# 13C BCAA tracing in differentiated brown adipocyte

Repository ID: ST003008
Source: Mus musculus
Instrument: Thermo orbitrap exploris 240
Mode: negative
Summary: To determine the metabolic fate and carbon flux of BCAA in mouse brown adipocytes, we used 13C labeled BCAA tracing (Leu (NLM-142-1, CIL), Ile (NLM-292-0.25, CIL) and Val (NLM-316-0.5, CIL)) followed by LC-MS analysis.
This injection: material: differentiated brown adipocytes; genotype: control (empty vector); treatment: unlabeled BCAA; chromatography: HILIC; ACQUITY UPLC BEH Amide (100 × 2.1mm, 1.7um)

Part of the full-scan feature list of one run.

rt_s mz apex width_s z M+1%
462 154.9751 1.7e5 7 - -
462 326.9613 1.5e5 4 - -
462 856.0980 1.4e5 3 - -
462 326.9889 1.1e5 4 - -
462 212.9626 1.1e5 4 - -
462 385.0126 1.0e5 2 - -
462 353.0293 8.5e4 7 - -
462 234.0021 8.4e4 4 - -
462 619.0698 8.4e4 4 - -
462 424.0488 7.8e4 3 - -
463 226.9963 6.3e5 3 - -
463 535.0374 4.6e5 3 - -
463 377.0656 4.6e5 4 1 15
463 337.0350 2.4e5 4 - -
463 684.0840 1.4e5 3 - -
463 305.0450 1.0e5 16 - -
463 232.9257 9.7e4 3 - -
464 310.9941 3.5e5 3 - -
464 235.9916 2.5e5 6 - -
464 329.0046 9.4e4 3 - -
465 236.9880 1.0e6 8 1 5
465 138.9802 5.1e5 11 - -
465 505.0729 3.1e5 3 - -
465 356.8812 1.2e5 6 - -
465 312.8557 1.2e5 7 - -
465 290.0995 1.0e5 4 - -
465 310.8550 9.4e4 7 - -
465 309.8562 9.3e4 7 - -
465 278.9678 8.7e4 3 - -
465 228.9755 8.2e4 3 - -
465 354.8805 7.7e4 7 - -
466 189.0517 6.6e5 3 - -
466 415.0621 6.1e5 3 1 15
466 119.0350 3.6e5 17 - -
466 497.0654 2.1e5 3 - -
466 220.9833 1.0e5 6 - -
466 229.0119 1.0e5 15 - -
467 172.9579 7.0e5 6 - -
467 235.9536 6.4e5 4 - -
467 132.0303 4.2e5 8 1 5
